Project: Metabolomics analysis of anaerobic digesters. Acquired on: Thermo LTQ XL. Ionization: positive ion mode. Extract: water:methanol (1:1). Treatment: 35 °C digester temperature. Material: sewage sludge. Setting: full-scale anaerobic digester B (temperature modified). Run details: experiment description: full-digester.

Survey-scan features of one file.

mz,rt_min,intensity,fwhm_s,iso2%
82.052,1.58,9.0e3,25,-
105.042,1.58,8.3e3,34,-
215.088,1.59,1.8e4,26,-
71.037,1.59,9.3e3,6,-
141.066,1.59,8.2e3,36,-
181.037,1.61,3.3e4,47,-
230.046,1.62,1.2e4,29,-
712.065,1.62,1.0e4,49,-
208.117,1.62,9.6e3,26,-
114.091,1.64,1.2e4,13,-
60.063,1.67,8.6e3,5,-
328.232,1.69,8.5e3,30,-
64.015,1.70,2.1e5,7,-
270.315,1.70,1.2e4,42,-
59.060,1.72,2.9e5,15,-
79.989,1.72,2.7e5,23,-
332.331,1.72,1.0e4,40,-
89.059,1.79,1.6e4,11,-
408.367,1.79,8.5e3,9,-
60.044,1.81,2.6e5,6,-
101.070,1.81,1.6e4,21,-
79.989,1.82,2.8e5,5,-
64.015,1.82,2.0e5,4,-
114.091,1.82,1.4e4,17,-
123.091,1.84,4.9e4,30,-
81.987,1.84,1.2e4,9,-
122.096,1.85,1.2e4,24,-
712.066,1.87,9.5e3,27,-
79.989,1.88,2.9e5,4,-
64.015,1.88,2.2e5,8,-
243.287,1.88,1.0e4,29,-
164.109,1.91,1.5e5,54,-
88.063,1.91,1.5e4,39,-
242.284,1.94,5.0e4,37,-
81.987,1.94,1.3e4,10,-
257.178,1.96,1.9e4,30,-
266.124,1.96,1.6e4,34,-
60.044,1.97,2.5e5,7,-
159.043,1.97,3.4e4,39,-
165.113,1.97,9.4e3,29,-
79.989,1.99,3.0e5,4,-
256.175,2.02,1.7e5,48,-
64.015,2.03,2.2e5,4,-
114.091,2.03,1.4e4,49,-
79.989,2.05,2.6e5,10,-
60.044,2.08,2.4e5,19,-
240.152,2.08,2.2e4,46,-
304.299,2.11,1.1e5,28,-
147.043,2.11,1.6e4,8,-
232.043,2.11,1.4e4,25,-
124.040,2.11,8.2e3,26,-
59.060,2.13,3.4e5,18,-
239.148,2.14,3.4e5,54,-
254.159,2.14,1.1e5,42,-
219.122,2.14,6.0e4,50,-
83.060,2.14,2.5e4,37,-
338.050,2.16,8.0e4,83,-
287.043,2.16,3.9e4,79,-
502.372,2.16,3.3e4,108,-
372.347,2.16,8.3e3,16,-
88.063,2.17,1.0e4,14,-
114.091,2.20,1.0e4,11,-
220.126,2.22,8.2e3,18,-
124.086,2.23,2.1e4,31,-
318.300,2.23,9.2e3,38,-
261.130,2.25,4.2e4,29,-
137.045,2.26,8.0e4,5,-
305.157,2.29,2.3e4,23,-
590.425,2.29,8.3e3,37,-
285.032,2.31,1.0e4,6,-
137.045,2.34,3.2e5,5,-
259.115,2.34,2.7e4,33,-
79.989,2.37,2.5e5,7,-
60.044,2.37,2.1e5,4,-
272.170,2.37,1.7e4,47,-
133.027,2.38,1.8e4,9,-
136.061,2.40,6.9e4,6,-
81.987,2.40,1.6e4,8,-
64.015,2.41,2.0e5,8,-
101.070,2.41,2.5e4,16,-
267.046,2.41,1.7e4,17,-
214.016,2.43,4.6e4,10,-
88.075,2.48,2.3e5,12,-
64.015,2.54,2.7e5,7,-
60.044,2.54,2.6e5,12,-
145.097,2.55,4.2e4,27,-
254.113,2.55,8.5e3,29,-
146.980,2.57,4.0e4,18,-
227.175,2.57,2.9e4,29,-
101.071,2.58,3.0e4,36,-
244.190,2.58,1.7e4,27,-
252.102,2.58,1.6e4,19,-
252.113,2.60,1.6e4,21,-
111.066,2.60,1.5e4,26,-
164.110,2.63,1.1e5,22,-
284.178,2.63,8.7e3,10,-
88.075,2.65,2.8e5,6,-
136.061,2.66,2.5e5,11,-
88.075,2.68,2.8e5,9,-
60.044,2.68,2.7e5,7,-
137.042,2.68,1.7e4,7,-
79.989,2.69,3.8e5,7,-
300.201,2.69,1.6e5,84,-
253.106,2.69,1.7e4,31,-
268.108,2.69,1.5e4,13,-
283.174,2.71,5.2e4,77,-
162.945,2.71,1.1e4,17,-
148.096,2.72,3.4e4,37,-
111.066,2.72,1.7e4,22,-
128.070,2.72,9.8e3,26,-
199.038,2.75,1.1e4,31,-
179.972,2.77,1.7e4,6,-
136.061,2.79,3.1e5,11,-
252.103,2.79,1.3e4,8,-
268.096,2.80,1.6e4,16,-
252.115,2.80,1.6e4,10,-
88.075,2.83,3.0e5,4,-
269.101,2.83,1.9e4,28,-
164.110,2.85,1.1e5,22,-
327.201,2.85,1.1e4,22,-
80.948,2.86,8.3e3,12,-
83.060,2.88,2.9e4,52,-
181.027,2.88,1.4e4,23,-
142.016,2.89,5.9e4,64,-
60.044,2.91,3.0e5,7,-
321.130,2.91,1.3e4,32,-
546.401,2.91,9.5e3,19,-
300.289,2.92,9.0e3,61,-
137.043,2.95,4.2e4,6,-
301.204,2.95,1.7e4,56,-
358.367,2.95,1.0e4,43,-
252.115,2.95,8.2e3,9,-
268.098,2.97,2.3e4,13,-
268.096,2.97,2.1e4,12,-
81.044,2.97,1.0e4,45,-
137.022,2.97,9.9e3,11,-
328.320,2.98,1.0e4,11,-
159.027,2.98,8.7e3,44,-
137.043,3.00,5.0e4,14,-
114.091,3.00,8.5e3,7,-
64.015,3.02,2.6e5,6,-
138.049,3.02,1.6e5,15,-
137.064,3.02,1.2e4,10,-
182.103,3.02,9.9e3,40,-
81.987,3.03,1.9e4,38,-
60.044,3.05,2.9e5,5,-
175.001,3.05,3.9e4,42,-
404.142,3.05,9.6e3,24,-
273.084,3.06,2.5e4,31,-
224.114,3.06,1.9e4,29,-
175.020,3.06,1.3e4,18,-
136.061,3.08,3.2e5,12,-
88.075,3.08,3.0e5,16,-
356.352,3.08,8.4e3,59,-
321.131,3.09,8.9e3,19,-
340.047,3.09,8.3e3,12,-
154.072,3.11,9.7e3,32,-
157.993,3.12,3.1e4,29,-
81.987,3.12,2.2e4,12,-
112.895,3.12,9.6e3,12,-
136.061,3.14,3.6e5,5,-
164.110,3.14,1.1e5,9,-
137.022,3.15,1.1e4,18,-
268.108,3.17,1.5e4,15,-
287.116,3.18,4.5e4,51,-
64.015,3.20,2.7e5,4,-
137.048,3.20,3.9e4,6,-
138.049,3.22,2.1e5,43,-
139.050,3.22,5.0e4,28,-
118.086,3.22,1.2e4,12,-
141.032,3.22,1.0e4,18,-
60.044,3.23,3.0e5,9,-
59.060,3.23,2.1e5,27,-
96.921,3.23,9.6e3,11,-
88.075,3.25,3.2e5,15,-
268.097,3.25,1.4e4,6,-
112.895,3.25,8.4e3,4,-
137.068,3.25,8.4e3,10,-
287.116,3.26,3.7e4,8,-
148.096,3.26,1.7e4,12,-
138.042,3.29,3.7e4,47,-
136.061,3.31,4.1e5,6,-
283.026,3.31,9.3e3,18,-
239.994,3.31,8.5e3,37,-
64.015,3.32,2.7e5,11,-
69.044,3.32,2.0e5,30,-
272.100,3.34,2.2e4,36,-
79.989,3.35,3.9e5,4,-
286.119,3.35,1.6e4,8,-
268.096,3.37,1.6e4,8,-
268.098,3.37,1.6e4,5,-
286.108,3.37,8.3e3,8,-
88.075,3.40,3.2e5,12,-
64.015,3.40,2.9e5,7,-
164.110,3.40,1.2e5,21,-
163.017,3.40,2.1e4,48,-
69.044,3.41,2.0e5,6,-
118.086,3.41,1.2e4,36,-
287.116,3.45,4.6e4,16,-
254.096,3.45,2.0e4,32,-
311.146,3.46,1.8e4,29,-
327.201,3.46,1.7e4,18,-
291.048,3.49,4.4e4,51,-
505.178,3.51,1.2e4,12,-
198.922,3.51,9.5e3,18,-
69.044,3.52,2.1e5,17,-
253.093,3.55,2.0e5,46,-
275.075,3.55,9.0e3,54,-
388.147,3.58,1.6e4,27,-
340.161,3.58,9.2e3,13,-
165.113,3.60,9.2e3,7,-
154.086,3.60,9.1e3,37,-
179.972,3.62,1.3e4,6,-
287.116,3.63,4.4e4,7,-
137.064,3.63,1.5e4,19,-
137.038,3.63,9.2e3,24,-
60.044,3.65,2.9e5,4,-
356.041,3.65,1.6e4,48,-
397.294,3.66,8.7e3,75,-
207.043,3.66,8.2e3,10,-
164.110,3.68,1.0e5,10,-
359.068,3.69,1.9e4,18,-
60.044,3.72,2.7e5,7,-
88.075,3.74,3.2e5,9,-
64.015,3.74,2.6e5,7,-
96.921,3.74,9.4e3,13,-
60.044,3.76,3.3e5,6,-
59.060,3.77,1.9e5,9,-
137.043,3.77,3.5e4,20,-
74.096,3.79,4.7e4,123,-
83.060,3.79,2.5e4,20,-
123.092,3.79,1.0e4,17,-
64.015,3.80,2.4e5,5,-
69.044,3.80,2.0e5,9,-
88.075,3.82,3.4e5,8,-
60.044,3.82,3.2e5,5,-
114.091,3.86,1.1e4,25,-
330.336,3.88,1.4e4,90,-
272.258,3.88,1.3e4,19,-
203.139,3.88,1.1e4,18,-
60.044,3.89,3.0e5,6,-
287.116,3.89,4.6e4,19,-
105.042,3.89,8.2e3,17,-
199.180,3.91,1.2e4,18,-
345.231,3.93,1.8e4,39,-
286.119,3.93,1.3e4,6,-
424.363,3.93,8.1e3,10,-
69.044,3.96,2.0e5,5,-
99.055,3.96,1.0e4,29,-
327.201,3.97,1.9e4,37,-
96.921,3.97,1.1e4,6,-
152.959,3.97,9.1e3,17,-
136.061,3.99,3.1e5,6,-
365.157,4.00,1.5e4,53,-
286.106,4.02,9.0e3,14,-
344.227,4.03,1.3e5,61,-
164.037,4.03,1.6e4,18,-
284.098,4.03,1.4e4,18,-
64.015,4.05,3.3e5,6,-
60.044,4.05,3.2e5,6,-
377.145,4.05,4.6e4,49,-
165.113,4.06,8.8e3,32,-
159.043,4.08,1.2e5,142,-
193.143,4.08,8.4e3,20,-
118.086,4.10,1.2e4,21,-
263.009,4.11,1.2e4,29,-
59.060,4.13,2.0e5,6,-
287.116,4.13,5.4e4,23,-
99.055,4.13,1.1e4,12,-
64.015,4.14,3.7e5,6,-
111.066,4.14,3.5e4,55,-
114.091,4.14,1.2e4,14,-
81.987,4.17,2.4e4,32,-
88.075,4.22,3.9e5,4,-
59.060,4.22,2.4e5,6,-
270.091,4.22,3.0e4,62,-
105.042,4.22,1.0e4,19,-
408.368,4.22,8.3e3,19,-
60.044,4.23,3.3e5,15,-
88.075,4.27,3.6e5,3,-
88.075,4.30,3.7e5,6,-
244.190,4.30,1.1e5,6,-
286.106,4.30,8.8e3,24,-
226.180,4.31,2.5e4,11,-
242.113,4.31,2.0e4,50,-
118.086,4.31,1.4e4,33,-
164.110,4.33,1.4e5,41,-
394.352,4.33,1.1e4,22,-
99.055,4.33,9.5e3,18,-
267.047,4.34,8.4e3,22,-
300.052,4.36,1.2e4,49,-
59.060,4.37,2.1e5,12,-
230.174,4.37,2.2e4,7,-
213.053,4.37,1.1e4,27,-
212.164,4.37,1.1e4,6,-
88.075,4.40,4.0e5,8,-
60.044,4.40,3.3e5,6,-
69.044,4.40,1.9e5,9,-
165.113,4.40,8.9e3,8,-
139.050,4.42,6.4e4,25,-
81.044,4.42,9.3e3,13,-
88.075,4.44,3.5e5,4,-
168.068,4.44,8.5e3,44,-
88.075,4.48,3.6e5,5,-
225.054,4.48,5.2e4,128,-
259.106,4.48,1.4e4,43,-
459.350,4.50,1.0e4,26,-
207.159,4.51,1.1e4,17,-
164.110,4.53,1.5e5,12,-
142.016,4.53,6.5e4,92,-
242.080,4.53,3.6e4,120,-
162.945,4.53,1.5e4,54,-
88.075,4.57,3.8e5,20,-
268.097,4.61,1.3e4,7,-
179.972,4.62,1.5e4,7,-
126.066,4.65,2.5e4,43,-
144.982,4.67,1.4e5,6,-
64.015,4.68,4.0e5,15,-
60.044,4.68,3.2e5,9,-
59.060,4.68,2.2e5,10,-
69.044,4.68,2.1e5,9,-
266.088,4.68,8.5e3,23,-
165.113,4.71,8.9e3,17,-
307.043,4.73,4.2e4,68,-
83.060,4.73,2.6e4,16,-
81.044,4.75,9.1e3,10,-
372.036,4.76,1.7e4,44,-
96.921,4.76,1.2e4,7,-
164.056,4.76,1.0e4,12,-
409.183,4.78,1.4e4,38,-
165.113,4.78,1.1e4,4,-
112.895,4.78,8.8e3,14,-
350.326,4.79,9.7e3,84,-
105.042,4.79,9.5e3,11,-
111.066,4.81,2.0e4,8,-
60.044,4.82,3.2e5,12,-
144.982,4.82,1.9e5,11,-
164.110,4.82,1.8e5,16,-
83.060,4.82,2.0e4,8,-
286.119,4.82,1.6e4,6,-
318.300,4.82,1.1e4,20,-
129.065,4.85,1.3e4,25,-
137.043,4.85,1.1e4,11,-
59.060,4.87,2.8e5,11,-
570.456,4.87,8.6e3,19,-
69.044,4.88,2.6e5,9,-
159.043,4.88,1.0e5,46,-
198.922,4.88,9.4e3,6,-
144.982,4.90,2.2e5,6,-
468.388,4.90,8.4e3,70,-
268.097,4.93,1.1e4,9,-
286.106,4.93,9.3e3,18,-
64.015,4.95,3.3e5,4,-
286.107,4.95,1.1e4,13,-
171.149,4.96,6.0e4,89,-
144.982,4.98,2.5e5,6,-
228.195,4.98,1.1e4,23,-
388.253,4.99,8.6e4,75,-
114.091,4.99,1.7e4,6,-
129.066,5.01,9.2e3,7,-
380.191,5.01,8.6e3,7,-
391.283,5.02,9.0e3,107,-
371.227,5.02,8.4e3,6,-
88.075,5.05,3.4e5,5,-
81.044,5.05,8.5e3,12,-
370.295,5.07,4.6e4,92,-
60.044,5.08,3.5e5,7,-
59.060,5.08,2.9e5,9,-
168.933,5.08,1.1e4,6,-
274.267,5.08,1.0e4,10,-
364.341,5.08,8.5e3,6,-
59.060,5.11,2.9e5,5,-
389.257,5.11,1.7e4,59,-
279.159,5.11,1.0e4,20,-
210.079,5.11,8.2e3,39,-
274.267,5.15,1.0e4,6,-
103.955,5.15,9.0e3,15,-
137.045,5.16,3.4e5,7,-
60.044,5.16,3.3e5,5,-
123.091,5.16,2.2e4,27,-
175.107,5.16,1.2e4,10,-
165.113,5.16,1.1e4,20,-
286.108,5.16,1.0e4,9,-
144.982,5.18,3.5e5,7,-
69.044,5.18,2.5e5,12,-
258.242,5.18,5.0e4,121,-
143.081,5.18,1.2e4,59,-
118.086,5.19,2.1e4,6,-
114.091,5.19,1.3e4,20,-
60.044,5.22,3.5e5,5,-
163.017,5.22,2.3e4,32,-
161.091,5.22,1.8e4,25,-
251.077,5.22,1.0e4,12,-
269.080,5.24,5.2e4,57,-
268.096,5.24,2.4e4,5,-
64.015,5.27,3.9e5,6,-
286.120,5.28,1.9e4,11,-
60.044,5.30,3.6e5,6,-
372.347,5.30,2.3e4,102,-
274.267,5.30,1.6e4,12,-
